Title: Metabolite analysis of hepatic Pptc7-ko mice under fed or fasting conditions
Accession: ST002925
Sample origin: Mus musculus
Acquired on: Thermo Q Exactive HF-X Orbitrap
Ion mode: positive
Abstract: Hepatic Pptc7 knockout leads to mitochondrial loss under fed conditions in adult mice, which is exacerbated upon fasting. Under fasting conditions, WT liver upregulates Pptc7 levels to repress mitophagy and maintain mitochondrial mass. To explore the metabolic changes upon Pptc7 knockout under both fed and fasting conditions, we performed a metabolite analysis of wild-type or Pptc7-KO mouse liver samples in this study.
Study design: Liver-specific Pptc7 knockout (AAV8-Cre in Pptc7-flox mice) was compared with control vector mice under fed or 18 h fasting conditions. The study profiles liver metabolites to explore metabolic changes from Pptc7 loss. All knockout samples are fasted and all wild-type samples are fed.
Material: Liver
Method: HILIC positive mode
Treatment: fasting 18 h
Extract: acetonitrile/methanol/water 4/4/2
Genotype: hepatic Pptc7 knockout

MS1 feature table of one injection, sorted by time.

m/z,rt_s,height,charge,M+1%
302.3047,470,3.3e5,-,-
442.3518,471,2.5e6,1,27
566.3206,471,1.4e6,1,33
398.2408,471,5.3e5,-,-
194.1649,471,4.1e5,-,-
444.3679,471,3.7e5,-,-
313.2366,471,3.3e5,-,-
172.1692,471,3.5e6,1,11
214.0739,471,1.5e6,1,9
731.6042,471,9.2e5,1,37
390.2603,471,8.8e5,-,-
356.2787,471,8.2e5,1,22
538.3861,471,4.6e5,-,-
113.1075,471,4.6e5,-,-
594.3754,471,4.5e5,1,30
478.2921,472,1.9e6,1,28
85.0765,472,1.2e6,-,-
236.0558,472,5.2e5,-,-
152.1067,472,4.8e5,-,-
199.1801,472,4.1e5,-,-
106.0459,472,3.9e5,-,-
500.2745,472,3.7e5,-,-
378.2742,472,3.5e5,-,-
358.2943,472,1.5e6,1,22
440.3363,472,1.2e6,1,32
725.5554,473,2.6e6,1,43
476.2740,473,1.9e6,1,21
701.5579,473,7.7e5,1,46
434.3115,473,7.2e5,-,-
313.2731,473,3.4e5,-,-
498.2560,473,3.3e5,-,-
203.0148,473,1.9e6,-,-
414.3207,473,1.8e6,1,25
510.3548,473,1.0e6,1,29
146.1173,473,7.2e5,-,-
438.3202,473,7.2e5,-,-
689.5576,473,6.8e5,1,42
558.2947,473,4.8e5,-,-
452.2765,473,4.7e5,-,-
218.9887,473,3.3e5,-,-
366.2615,474,2.7e6,1,22
416.3363,474,1.9e6,1,27
361.2729,474,1.2e6,1,30
281.9515,474,5.4e5,-,-
621.3027,474,3.6e5,1,48
287.9920,474,3.4e5,-,-
624.3242,474,3.4e5,-,-
185.1645,475,2.8e6,1,12
234.1518,475,2.6e6,1,11
364.2449,475,7.5e5,-,-
494.3234,475,3.1e6,1,27
534.2949,475,2.3e6,1,28
600.3238,475,1.3e6,1,33
594.3069,475,1.1e6,1,30
412.3048,475,1.0e6,-,-
580.3598,475,1.0e6,1,33
516.3051,475,9.8e5,1,23
304.0074,475,8.9e5,-,-
578.3288,475,8.1e5,1,42
603.2969,475,6.4e5,1,32
481.3993,475,6.3e5,-,-
616.2887,475,5.0e5,-,-
288.1596,475,4.2e5,-,-
482.4033,475,3.4e5,-,-
262.9810,476,3.0e6,1,7
344.9838,476,1.6e6,1,9
247.0035,476,1.3e6,1,15
202.9689,476,9.7e5,-,-
241.2031,476,8.5e5,2,36
284.9717,476,8.1e5,-,-
323.0394,476,4.8e5,-,-
426.9868,476,4.3e5,-,-
206.0271,476,4.1e5,-,-
271.9723,476,3.5e5,-,-
364.0158,476,3.3e5,-,-
268.9978,477,4.1e6,1,7
568.3390,477,3.2e6,1,33
590.3205,477,8.5e5,-,-
228.0214,477,4.1e5,-,-
223.0080,477,3.7e5,-,-
420.9697,477,3.4e5,-,-
79.9902,477,8.2e5,-,-
351.0007,477,6.9e5,-,-
165.1053,477,6.3e5,-,-
329.0063,477,5.9e5,-,-
567.3243,477,5.2e5,-,-
330.2632,477,4.0e5,-,-
379.9934,477,3.9e5,-,-
570.3536,477,3.8e5,-,-
340.2474,478,8.5e5,-,-
72.0813,478,8.1e5,-,-
139.1228,478,7.1e5,-,-
468.3076,478,4.2e5,-,-
293.1058,478,3.6e5,-,-
151.0940,478,3.5e5,-,-
433.0036,478,3.4e5,-,-
244.9535,478,3.4e5,-,-
339.0169,478,3.3e5,-,-
99.0920,478,1.3e6,-,-
229.1906,478,1.2e6,-,-
388.3049,479,3.7e6,1,22
384.2736,479,2.5e6,1,23
708.5103,479,8.6e5,1,47
286.2006,479,7.7e5,-,-
415.3239,479,5.1e5,-,-
482.3600,479,4.6e5,-,-
338.2301,479,4.2e5,-,-
460.2682,479,3.9e5,-,-
148.0788,479,3.8e5,-,-
80.9483,479,2.1e6,-,-
416.3362,479,1.8e6,1,27
121.9744,479,9.9e5,-,-
82.9454,479,7.2e5,-,-
88.0873,479,7.2e5,-,-
464.3363,479,6.9e5,1,41
396.3100,479,6.7e5,-,-
130.1589,479,5.2e5,-,-
263.1749,479,5.1e5,-,-
413.3084,479,4.0e5,-,-
123.9714,479,3.9e5,-,-
214.9422,479,3.8e5,-,-
382.2577,479,3.6e5,-,-
470.3834,480,1.4e6,1,30
144.1017,480,1.1e6,-,-
96.9221,480,5.5e5,-,-
220.1361,480,4.4e5,-,-
73.0766,480,3.8e5,-,-
124.0869,481,1.7e6,1,8
174.1485,481,9.5e5,1,11
319.1357,481,4.5e5,-,-
198.0102,482,1.8e6,-,-
468.3678,482,1.7e6,1,30
302.2319,482,5.7e5,-,-
200.0071,482,5.6e5,-,-
156.9837,482,5.6e5,-,-
440.3723,483,7.6e5,1,28
713.0654,483,5.9e5,-,-
466.3521,483,5.4e5,1,28
711.0684,483,5.4e5,-,-
312.2163,483,5.3e5,-,-
715.0624,483,4.4e5,-,-
300.2163,483,3.8e5,-,-
444.3685,483,2.4e6,1,24
538.3857,485,7.5e5,-,-
438.3569,485,5.2e5,-,-
147.0761,485,3.7e5,-,-
129.1021,485,3.3e6,-,-
220.1175,485,2.7e6,-,-
401.3447,485,1.2e6,-,-
415.2105,485,8.7e5,1,25
430.3521,485,6.2e5,1,28
137.0456,485,5.6e5,-,-
566.3206,485,5.1e5,1,25
212.1178,485,4.2e5,-,-
69.0453,485,3.4e5,-,-
224.1124,485,3.4e5,-,-
358.2579,486,4.2e6,1,17
360.2737,486,3.3e6,1,20
438.3205,486,3.1e6,1,23
708.5102,486,2.3e6,1,50
152.0703,486,1.8e6,-,-
202.1434,486,1.1e6,-,-
460.2685,486,8.6e5,-,-
118.0863,486,8.0e5,-,-
574.3153,486,6.5e5,-,-
330.2269,486,5.1e5,-,-
428.3363,486,5.0e5,-,-
415.3580,486,4.0e5,-,-
85.0288,486,3.8e5,-,-
216.9807,486,3.6e5,-,-
168.0764,486,3.5e5,-,-
473.2639,487,1.8e6,1,32
274.2734,487,1.4e6,1,15
310.1994,487,8.0e5,-,-
230.2475,487,6.6e5,-,-
356.2423,487,5.6e5,-,-
400.3053,487,5.5e5,-,-
484.3627,487,4.7e5,-,-
458.3468,487,4.7e5,-,-
229.1431,487,4.5e5,-,-
305.1601,487,4.3e5,-,-
600.2798,487,3.9e5,-,-
244.2631,487,3.8e5,-,-
460.3627,487,3.5e5,-,-
510.3547,487,3.7e6,1,20
532.3365,487,6.8e5,1,53
211.0119,487,6.7e5,-,-
275.1095,487,6.0e5,-,-
189.1230,487,5.3e5,-,-
602.3308,487,5.2e5,-,-
508.3406,487,4.9e5,-,-
342.3360,487,3.4e5,-,-
244.9536,487,3.3e5,-,-
558.2944,488,1.6e6,1,25
576.2797,488,1.5e6,1,24
527.3124,488,7.8e5,2,46
478.3289,488,7.6e5,1,49
184.0729,488,7.5e5,-,-
624.3248,488,6.6e5,-,-
402.3207,488,6.1e5,-,-
495.6132,488,5.4e5,-,-
618.3061,488,5.0e5,-,-
398.2408,488,4.2e5,-,-
701.4074,488,4.1e5,-,-
643.2840,488,3.4e5,-,-
594.3069,488,2.6e6,1,30
603.2958,488,1.9e6,1,32
578.3292,488,1.8e6,1,42
685.4342,488,1.7e6,1,44
515.3123,488,1.6e6,2,58
991.6707,488,1.2e6,1,55
507.3234,488,1.2e6,2,64
459.2473,488,1.0e6,-,-
616.2893,488,9.5e5,1,27
288.1597,488,8.6e5,2,28
497.0568,488,7.7e5,-,-
554.3911,488,7.5e5,-,-
621.3029,488,7.3e5,1,44
540.3040,488,6.8e5,-,-
350.1859,488,4.2e5,-,-
682.3230,488,4.2e5,-,-
526.3027,488,4.1e5,-,-
453.1662,488,3.8e5,-,-
350.6878,488,3.4e5,-,-
600.3257,489,2.9e6,1,41
516.3047,489,2.8e6,1,28
286.2007,489,1.6e6,1,22
79.9902,489,8.8e5,-,-
284.9718,489,7.7e5,-,-
410.2884,489,7.4e5,-,-
805.5538,489,7.0e5,-,-
363.1617,489,6.8e5,-,-
207.1125,489,6.5e5,-,-
796.5236,489,5.7e5,1,77
332.2424,489,5.3e5,-,-
105.1106,489,5.2e5,-,-
408.2708,489,4.5e5,-,-
437.1916,489,4.5e5,-,-
241.0252,489,3.7e5,-,-
341.3044,489,3.3e5,-,-
482.3235,489,1.9e6,1,31
583.3237,489,8.3e5,1,25
508.3757,489,4.8e5,-,-
504.3055,489,4.6e5,-,-
623.3156,489,4.1e5,-,-
510.3910,489,3.7e5,-,-
228.0215,489,3.5e5,-,-
426.9868,489,3.4e5,-,-
130.0974,490,1.0e6,-,-
217.1543,490,8.3e5,-,-
120.9662,490,7.1e5,-,-
97.0764,491,3.4e5,-,-
468.3078,491,9.3e5,1,24
125.1073,491,7.5e5,-,-
210.0498,492,3.7e6,1,11
132.0841,492,1.7e6,1,6
482.3599,492,1.5e6,1,25
103.0545,492,7.5e5,-,-
144.0806,492,6.8e5,-,-
118.0652,492,5.7e5,-,-
286.0357,492,4.6e5,-,-
504.3417,492,4.3e5,-,-
292.0525,492,3.9e5,-,-
226.0236,492,3.7e5,-,-
172.1329,492,1.1e6,1,10
148.9931,492,8.3e5,-,-
165.1020,492,5.1e5,-,-
274.2007,492,4.6e5,-,-
327.0621,492,3.3e5,-,-
192.1592,493,9.0e5,-,-
204.1050,494,2.9e6,1,9
188.1390,494,3.9e5,-,-
358.2580,494,2.4e6,1,21
360.2737,495,2.1e6,1,19
570.2816,496,5.0e5,1,34
74.0970,496,2.6e6,1,4
112.0871,496,7.7e5,-,-
100.1124,496,4.8e5,-,-
156.1129,498,1.1e6,1,9
526.3133,498,5.8e5,1,27
172.1189,498,5.2e5,-,-
117.1023,498,5.0e5,-,-
112.0871,499,8.6e5,-,-
157.1333,499,1.1e6,1,10
101.0712,499,1.1e6,-,-
170.1285,499,7.7e5,-,-
282.1671,500,1.1e6,1,11
240.1086,500,5.2e5,-,-
112.1122,500,5.0e5,-,-
85.0765,500,4.7e5,-,-
262.0906,500,4.0e5,-,-
100.0872,500,3.9e5,-,-
115.0867,501,2.3e6,1,5
332.2424,501,2.1e6,1,18
293.0778,502,1.6e6,1,12
217.0920,502,1.6e6,1,12
277.1004,502,1.1e6,1,16
192.0394,502,8.6e5,-,-
405.1277,502,4.8e5,-,-
258.0684,503,8.0e5,-,-
255.1184,503,6.3e5,1,16
271.0958,503,5.9e5,-,-
386.8659,503,5.3e5,2,53
133.0991,503,5.1e5,-,-
364.1511,503,4.8e5,-,-
329.1415,503,4.7e5,-,-
794.5462,503,3.8e5,1,66
342.1693,503,3.3e5,-,-
173.1282,503,3.0e6,1,9
750.5203,503,1.6e6,1,58
192.1591,503,1.1e6,-,-
316.2112,503,1.0e6,1,20
340.0713,503,4.7e5,-,-
502.2790,503,4.4e5,1,34
236.0739,503,3.7e5,-,-
218.1746,504,4.2e6,1,11
200.0736,504,9.8e5,-,-
107.9670,504,9.5e5,-,-
116.1071,504,2.6e6,1,6
245.2219,504,1.9e6,1,12
177.1019,505,2.3e6,-,-
173.0706,505,7.4e5,-,-
190.0971,505,6.5e5,-,-
138.0911,506,4.1e5,-,-
529.9793,506,3.6e5,2,61
748.5414,506,9.9e5,1,46
199.1562,506,8.1e5,2,20
397.3052,506,5.9e5,1,22
500.2996,506,3.7e5,1,29
162.1485,507,1.3e6,-,-
194.1206,507,1.2e6,-,-
659.4036,509,4.9e5,1,35
952.3990,509,3.9e5,1,49
148.0247,509,3.4e6,1,7
828.5499,509,2.3e6,1,47
804.5500,509,1.8e6,1,47
778.5339,509,6.2e5,1,50
162.0084,509,3.9e5,-,-
808.5801,510,9.0e5,1,50
179.0348,510,7.7e5,-,-
434.3118,510,6.1e5,1,30
199.1009,510,4.6e5,-,-
192.1015,510,3.7e5,-,-
796.5233,511,1.5e6,1,50
862.5527,511,7.1e5,1,45
175.1458,511,6.8e5,-,-
844.5234,511,6.1e5,1,45
832.5817,511,5.7e5,1,45
820.5232,511,5.3e5,1,41
98.0965,511,1.1e6,-,-
265.1766,511,1.0e6,1,17
249.0606,511,6.8e5,-,-
146.0597,511,3.7e5,-,-
152.0565,512,1.5e6,-,-
159.0914,512,1.3e6,1,10
306.0803,512,8.2e5,-,-
158.0836,512,3.8e5,-,-
168.1493,513,2.6e6,1,10
304.2112,513,1.7e6,1,14
284.0983,513,1.6e6,1,10
194.1384,513,1.4e6,-,-
216.1203,513,1.4e6,-,-
253.2382,513,5.0e5,1,17
613.2813,513,3.6e5,1,36
268.1514,513,3.4e5,-,-
101.0713,514,4.2e6,1,4
74.0970,514,1.0e6,-,-
160.1442,514,7.5e5,-,-
108.0810,514,5.0e5,-,-
166.1337,514,3.7e5,-,-
139.0977,514,2.4e6,-,-
302.1957,514,1.4e6,1,15
234.1961,514,1.1e6,1,15
100.0872,514,9.3e5,-,-
113.1075,514,5.6e5,-,-
103.0869,514,4.6e5,-,-
122.0714,514,4.4e5,-,-
69.0705,514,4.0e5,-,-
120.1020,515,1.7e6,-,-
293.0779,515,1.4e6,1,10
572.3358,515,9.6e5,1,25
277.1004,515,7.2e5,1,16
220.1804,515,5.0e5,1,14
255.1186,515,4.9e5,-,-
177.0689,515,4.1e5,-,-
114.1027,515,3.3e5,-,-
334.0543,516,7.9e5,-,-
318.0768,516,3.4e5,-,-
416.0571,516,3.3e5,-,-
200.9963,516,9.0e5,-,-
570.3200,516,4.8e5,1,29
546.3200,517,3.8e5,1,33
87.1002,518,6.2e5,-,-
544.3044,518,4.8e5,1,25
623.3481,519,6.2e5,1,39
169.0969,519,3.5e5,-,-
199.9987,520,2.9e6,1,7
247.0035,520,2.1e6,-,-
199.0008,520,2.0e6,-,-
202.9689,520,8.7e5,-,-
